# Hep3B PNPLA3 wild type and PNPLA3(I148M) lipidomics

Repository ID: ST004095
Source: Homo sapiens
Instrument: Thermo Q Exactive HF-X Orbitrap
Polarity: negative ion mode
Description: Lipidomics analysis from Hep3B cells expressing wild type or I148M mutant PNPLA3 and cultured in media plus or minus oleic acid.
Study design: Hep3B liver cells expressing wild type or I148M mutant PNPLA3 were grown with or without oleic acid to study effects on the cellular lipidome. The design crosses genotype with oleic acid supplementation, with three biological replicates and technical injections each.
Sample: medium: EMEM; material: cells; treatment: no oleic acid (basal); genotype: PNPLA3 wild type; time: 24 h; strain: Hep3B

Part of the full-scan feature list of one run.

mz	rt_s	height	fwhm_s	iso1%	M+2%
665.536	911	3.3e5	6	44	14
228.905	911	2.7e5	38	-	-
495.478	911	2.3e5	16	-	-
481.332	911	1.9e5	10	39	-
1106.755	911	1.5e5	7	68	35
499.435	911	1.3e5	12	37	-
395.389	911	1.1e5	5	34	-
446.906	911	8.5e4	13	-	-
520.910	911	8.0e4	13	-	-
221.154	911	7.8e4	11	-	-
551.541	911	7.3e4	7	43	-
514.893	911	6.1e4	35	-	-
732.555	911	6.1e4	9	-	-
1385.852	911	5.8e4	9	67	-
313.238	911	5.8e4	17	-	-
656.513	911	5.4e4	6	-	-
297.243	911	4.8e4	17	-	-
761.605	911	4.6e4	8	-	-
582.880	911	4.6e4	8	-	-
285.207	911	4.5e4	16	-	-
409.311	911	4.4e4	11	-	-
629.491	911	4.1e4	6	64	-
243.160	911	3.9e4	39	-	-
404.929	911	3.9e4	8	-	-
232.986	912	1.9e5	40	-	-
362.941	912	5.7e4	12	-	-
485.420	912	5.5e4	8	-	-
709.544	912	5.4e4	8	61	-
682.530	912	4.3e4	10	-	-
748.618	912	4.2e4	35	-	-
274.977	912	4.0e4	25	-	-
846.669	913	9.6e4	21	42	-
372.901	913	3.8e4	36	-	-
689.537	914	4.7e4	7	58	-
906.635	914	2.2e5	7	54	-
754.576	914	7.7e4	13	47	-
702.545	915	8.5e4	8	53	-
934.655	915	6.8e4	19	55	-
1395.871	915	5.5e4	8	70	-
1016.725	916	2.2e5	7	60	21
814.642	916	1.5e5	8	54	15
864.574	916	1.2e5	8	55	-
932.561	916	4.0e4	6	-	-
835.607	917	2.1e5	7	28	-
827.563	917	5.3e4	24	-	-
801.532	917	4.6e4	4	-	-
894.621	917	4.5e4	14	69	-
596.562	918	1.7e5	7	37	-
1208.789	918	1.1e5	7	83	33
214.388	918	5.2e4	27	-	-
1068.687	919	3.4e5	7	64	28
664.550	919	1.1e5	6	41	-
348.954	919	4.2e4	39	-	-
938.655	920	3.5e5	6	50	18
1032.721	920	2.9e5	7	70	24
768.597	920	1.4e5	7	34	-
700.610	920	9.9e4	7	45	-
887.657	920	6.2e4	7	-	-
862.638	920	5.5e4	9	-	-
914.610	920	5.3e4	29	57	-
1006.644	920	5.2e4	7	37	-
1100.707	920	4.0e4	6	-	-
891.591	920	3.7e4	10	-	-
869.677	921	2.3e5	18	-	-
1187.750	921	9.6e4	12	77	31
629.443	921	4.2e4	30	-	-
847.626	922	2.8e5	30	-	-
886.639	922	7.2e4	19	-	-
861.591	922	4.1e4	26	-	-
820.589	923	1.5e5	6	56	-
430.069	923	4.3e4	30	-	-
872.638	924	2.1e5	24	51	19
844.598	924	1.0e5	20	26	-
953.622	924	4.0e4	23	-	-
227.982	924	3.8e4	23	-	-
860.590	925	7.6e4	36	-	-
1466.908	925	4.6e4	6	76	-
329.032	925	1.9e5	55	-	-
314.112	925	4.7e4	26	-	-
910.654	926	1.2e5	40	-	-
839.619	926	4.3e4	25	-	-
359.071	926	4.3e4	24	-	-
846.563	927	1.5e5	8	56	-
821.611	927	7.6e4	16	-	-
914.550	927	4.2e4	8	-	-
936.668	927	4.1e4	27	83	-
982.536	927	3.8e4	5	-	-
990.710	928	3.2e5	7	51	17
658.477	928	4.2e4	27	-	-
808.587	929	3.3e5	7	52	-
271.016	929	2.2e5	31	-	-
868.604	929	1.1e5	15	56	22
1246.765	929	9.4e4	7	74	38
944.705	929	5.1e4	6	-	-
852.574	929	5.0e4	33	-	-
1058.697	929	4.7e4	4	53	-
212.964	929	4.1e4	18	-	-
1075.885	929	4.0e4	18	65	-
654.560	930	2.2e5	7	-	-
840.658	930	1.9e5	7	65	17
618.583	930	1.1e5	7	37	-
1437.844	930	9.8e4	9	91	40
908.641	930	9.6e4	9	-	-
1132.772	930	5.0e4	6	58	-
812.585	930	4.8e4	8	-	-
218.877	930	4.5e4	30	-	-
678.604	931	1.7e5	6	37	-
848.627	931	1.1e5	30	46	-
221.878	931	5.3e4	35	-	-
1323.852	931	4.9e4	8	-	-
1331.817	931	4.0e4	6	80	-
212.910	932	1.8e5	38	-	-
1463.334	932	1.6e5	6	113	-
300.096	932	1.4e5	37	-	-
1396.346	932	1.3e5	6	90	79
1395.344	932	9.5e4	6	-	-
223.028	932	6.1e4	6	-	-
757.623	932	5.2e4	19	-	-
919.627	932	4.6e4	6	80	-
206.942	932	3.9e4	21	-	-
622.578	933	3.1e5	7	44	-
690.566	933	2.4e5	7	42	15
730.576	933	8.7e4	9	49	-
1182.774	934	1.6e5	8	80	29
234.929	934	7.0e4	31	-	-
752.548	934	6.2e4	12	-	-
628.544	935	2.1e5	6	43	28
822.603	935	1.9e5	11	-	-
655.563	935	1.8e5	8	43	-
592.567	935	1.2e5	6	30	-
912.650	935	9.6e4	17	-	-
1401.884	935	6.7e4	6	76	-
588.898	935	3.7e4	16	-	-
783.641	936	6.1e4	11	-	-
1425.883	937	8.0e4	5	65	34
275.076	938	4.2e4	23	-	-
816.612	939	1.2e5	32	-	-
1192.793	939	1.1e5	5	64	-
866.629	939	1.0e5	15	62	-
979.636	939	5.4e4	13	-	-
941.610	939	4.4e4	3	-	-
893.648	939	1.4e5	21	-	-
1154.777	939	7.1e4	4	-	-
703.590	939	6.7e4	14	-	-
769.623	940	2.9e5	7	49	-
1016.725	940	2.6e5	6	60	18
1163.750	940	7.5e4	14	-	-
690.952	940	6.5e4	4	-	-
945.644	940	5.6e4	5	-	-
810.601	941	2.0e5	6	-	-
776.641	941	1.1e5	5	-	-
990.647	941	1.0e5	6	64	-
890.694	941	1.0e5	5	-	-
758.212	941	5.4e4	4	-	-
690.274	941	5.2e4	4	-	-
732.624	941	4.2e4	7	-	-
696.615	942	1.8e5	9	45	-
720.577	942	1.4e5	7	71	-
214.390	942	1.4e5	10	-	-
754.577	942	8.1e4	8	-	-
803.565	942	5.3e4	33	-	-
828.657	942	4.6e4	5	-	-
873.668	942	4.5e4	6	-	-
808.667	943	3.9e5	6	57	-
652.589	943	1.7e5	6	47	-
592.567	943	1.4e5	5	-	-
221.154	943	7.5e4	16	-	-
248.953	943	6.4e4	9	-	-
894.654	943	5.8e4	15	-	-
738.585	943	5.7e4	7	-	-
302.832	943	5.6e4	20	-	-
311.223	943	4.7e4	8	-	-
498.153	943	4.3e4	46	-	-
764.603	944	2.5e5	8	46	-
677.545	944	2.0e5	74	50	-
325.184	944	1.8e5	334	-	-
1129.624	944	1.3e5	15	69	-
473.282	944	1.2e5	22	-	-
865.040	944	1.0e5	15	-	-
1020.720	944	9.9e4	5	-	-
850.404	944	9.4e4	14	-	-
1667.347	944	7.7e4	5	114	-
1191.594	944	7.6e4	14	-	-
866.058	944	5.8e4	8	-	-
757.647	944	4.9e4	22	-	-
987.633	945	3.5e5	14	-	-
709.646	945	2.5e5	25	46	-
847.649	945	1.9e5	13	69	-
1062.640	945	1.9e5	14	35	-
761.639	945	1.8e5	10	62	-
769.571	945	1.8e5	38	-	-
941.638	945	1.7e5	12	66	-
701.584	945	1.7e5	35	50	-
796.587	945	1.6e5	7	-	-
731.622	945	1.5e5	59	-	-
649.513	945	1.2e5	48	51	-
1123.608	945	1.2e5	16	-	-
960.670	945	1.2e5	8	-	-
1009.624	945	9.9e4	11	-	-
1007.898	945	8.6e4	20	-	-
829.591	945	8.3e4	12	-	-
944.716	945	5.6e4	12	-	-
1107.631	945	5.2e4	9	-	-
1095.853	946	3.3e5	12	71	27
693.652	946	2.8e5	10	53	-
909.689	946	1.2e5	12	52	-
857.216	946	1.2e5	6	67	-
236.105	946	6.8e4	18	-	-
1075.885	946	6.6e4	34	91	-
1806.321	946	5.2e4	6	139	-
567.536	946	5.0e4	7	-	-
916.637	946	4.5e4	8	-	-
1670.351	947	3.2e5	9	94	51
777.635	947	2.6e5	46	50	-
1055.620	947	1.9e5	15	55	-
874.668	947	1.5e5	10	59	-
481.332	947	1.4e5	20	-	-
811.581	947	1.3e5	37	60	-
214.418	947	1.3e5	9	-	-
214.425	947	1.1e5	13	-	-
1197.612	947	8.1e4	17	-	-
983.619	947	7.8e4	7	-	-
893.696	947	5.9e4	7	-	-
1061.637	948	3.3e5	15	-	-
988.636	948	1.8e5	16	46	-
971.656	948	1.6e5	12	69	-
743.596	948	1.3e5	21	54	-
928.673	948	1.2e5	14	-	-
943.711	948	1.1e5	13	-	-
1738.337	948	9.5e4	11	129	64
1259.583	948	9.4e4	5	-	-
1039.643	948	8.8e4	14	74	-
961.673	948	7.9e4	15	-	-
1010.632	948	7.1e4	10	-	-
455.410	948	6.5e4	33	-	-
1008.900	948	5.3e4	14	-	-
525.489	948	5.1e4	5	-	-
791.612	948	4.8e4	29	-	-
1077.609	948	4.8e4	6	-	-
214.675	948	4.7e4	7	-	-
842.630	948	4.5e4	30	-	-
530.310	948	4.3e4	37	-	-
983.840	948	9.8e4	10	-	-
915.631	948	9.1e4	25	-	-
294.179	948	6.6e4	34	-	-
647.466	949	9.2e4	181	-	-
816.576	949	8.2e4	21	53	-
908.562	949	8.1e4	7	-	-
977.677	949	7.0e4	13	-	-
211.097	949	6.1e4	22	-	-
462.322	949	5.7e4	22	-	-
859.146	949	5.6e4	8	-	-
235.932	949	3.8e4	5	-	-
840.574	950	2.7e5	9	68	-
870.667	950	2.6e5	5	51	-
214.392	950	1.2e5	19	-	-
1124.611	950	7.1e4	17	-	-
1051.825	950	6.2e4	6	-	-
824.661	950	5.9e4	4	-	-
541.483	950	3.7e4	26	-	-
738.587	951	1.4e5	5	49	-
727.648	951	1.1e5	27	-	-
670.599	951	1.1e5	5	-	-
1129.747	951	7.8e4	7	70	-
474.286	951	6.9e4	10	-	-
297.162	951	5.8e4	23	-	-
482.335	951	5.4e4	21	-	-
707.595	951	5.3e4	4	-	-
359.071	951	5.2e4	51	-	-
1585.264	951	5.2e4	6	-	-
595.325	951	5.0e4	28	-	-
229.144	951	4.5e4	13	-	-
297.243	951	4.4e4	50	-	-
943.645	951	4.3e4	13	-	-
792.613	952	2.2e5	22	-	-
778.563	952	1.6e5	9	43	-
1353.860	952	1.1e5	7	86	-
1234.763	952	9.7e4	7	85	-
914.589	952	7.0e4	6	-	-
674.610	952	6.7e4	5	-	-
814.562	952	4.8e4	13	-	-
760.513	952	4.4e4	33	-	-
902.546	952	3.8e4	5	-	-
618.582	953	3.9e5	5	45	-
654.560	953	2.9e5	6	45	36
681.579	953	2.4e5	5	-	-
1409.888	953	1.3e5	6	75	-
1467.853	953	1.2e5	5	65	-
367.264	953	8.6e4	6	-	-
867.592	953	8.3e4	26	52	-
713.536	953	6.5e4	9	-	-
674.484	953	6.0e4	77	-	-
852.575	953	4.5e4	6	-	-
685.589	953	4.3e4	7	-	-
776.601	953	4.1e4	5	-	-
746.571	954	3.6e5	7	45	15
782.652	954	2.7e5	6	58	-
818.628	954	2.2e5	9	48	35
583.530	954	9.0e4	22	-	-
1189.765	954	7.9e4	27	116	-
1120.775	954	7.3e4	5	-	-
716.618	954	6.7e4	10	-	-
295.228	954	4.8e4	35	-	-
556.500	954	4.4e4	34	-	-
691.567	955	1.6e5	9	54	-
1198.803	955	1.2e5	6	60	-
964.630	955	8.3e4	3	-	-
629.443	955	5.4e4	56	-	-
265.148	956	4.0e4	31	-	-
870.621	956	2.0e5	17	53	-
1222.804	956	1.5e5	6	61	24
582.530	956	6.7e4	27	-	-
834.529	956	5.2e4	43	-	-
831.606	956	4.2e4	4	-	-
285.207	956	3.8e4	29	-	-
984.591	957	4.9e4	5	-	-
1164.753	957	4.8e4	25	-	-
657.474	958	1.0e5	75	-	-
983.614	958	5.1e4	31	-	-
1076.887	958	4.9e4	29	-	-
916.601	959	1.5e5	9	58	-
699.495	959	4.9e4	34	-	-
771.577	959	4.3e4	12	-	-
810.601	959	3.8e4	5	-	-
884.691	960	1.8e5	13	51	-
1644.335	960	5.1e4	10	124	97
1712.320	960	4.3e4	5	95	-
868.644	961	1.8e5	22	68	-
727.599	961	6.1e4	29	-	-
859.632	961	5.6e4	23	-	-
955.644	961	5.6e4	20	-	-
783.615	961	4.8e4	9	-	-
861.595	961	4.4e4	20	-	-
902.656	961	3.9e4	18	-	-
967.635	962	2.7e5	21	55	23
874.631	962	2.3e5	8	51	17
894.660	962	1.5e5	18	53	-
821.631	962	9.4e4	19	36	-
239.092	962	5.4e4	39	-	-
934.655	962	5.1e4	17	-	-
1619.319	962	4.9e4	6	-	-
917.696	962	4.3e4	20	-	-
1013.628	962	4.2e4	9	-	-
742.574	962	4.1e4	16	-	-
961.619	963	1.2e5	17	57	-
708.577	963	1.0e5	11	58	-
868.688	963	5.4e4	6	-	-
271.228	963	4.9e4	31	-	-
552.544	963	4.8e4	44	-	-
778.616	964	2.1e5	6	54	-
918.623	964	2.0e5	12	65	-
710.627	964	1.6e5	6	66	-
640.589	964	1.4e5	6	42	-
801.614	964	6.2e4	14	-	-
1103.609	964	6.2e4	21	82	-
611.562	964	5.2e4	30	-	-
229.108	964	3.9e4	32	-	-
946.643	964	3.8e4	6	-	-
648.469	964	3.7e4	43	-	-
928.626	964	1.3e5	28	51	34
1029.605	964	6.9e4	12	-	-
1055.731	964	5.7e4	6	-	-
1237.812	964	4.7e4	5	-	-
883.691	965	2.4e5	19	-	-
866.589	965	1.2e5	9	-	-
831.732	965	6.7e4	9	-	-
1097.591	965	5.4e4	18	59	-
1618.318	965	5.0e4	8	-	-
934.578	965	4.2e4	14	-	-
1171.599	965	3.8e4	10	-	-
1035.622	966	1.3e5	12	58	-
407.168	966	7.8e4	40	-	-
786.602	966	6.9e4	8	-	-
760.608	967	3.3e5	5	48	-
692.620	967	3.1e5	5	52	-
214.389	967	8.7e4	12	-	-
215.128	967	4.4e4	15	-	-
753.575	967	4.3e4	15	-	-
646.615	967	4.3e4	5	-	-
1538.352	968	2.3e5	5	103	80
936.671	968	2.3e5	21	69	24
632.598	968	2.1e5	5	46	-
668.576	968	2.0e5	5	44	33
695.595	968	1.9e5	5	55	-
1469.364	968	1.5e5	5	134	-
1337.864	968	1.5e5	7	94	52
1537.353	968	1.3e5	5	-	-
1004.725	968	8.9e4	5	66	-
223.028	968	7.6e4	6	-	-
1519.845	968	6.3e4	6	118	-
945.639	968	5.2e4	24	-	-
1468.836	968	4.9e4	5	-	-
1008.900	968	4.6e4	26	-	-
764.642	968	4.5e4	5	-	-
372.901	968	3.9e4	6	-	-
996.613	968	3.9e4	24	-	-
792.585	969	1.4e5	6	53	22
239.059	969	8.0e4	5	-	-
860.593	969	7.2e4	21	-	-
1373.842	969	7.1e4	4	79	67
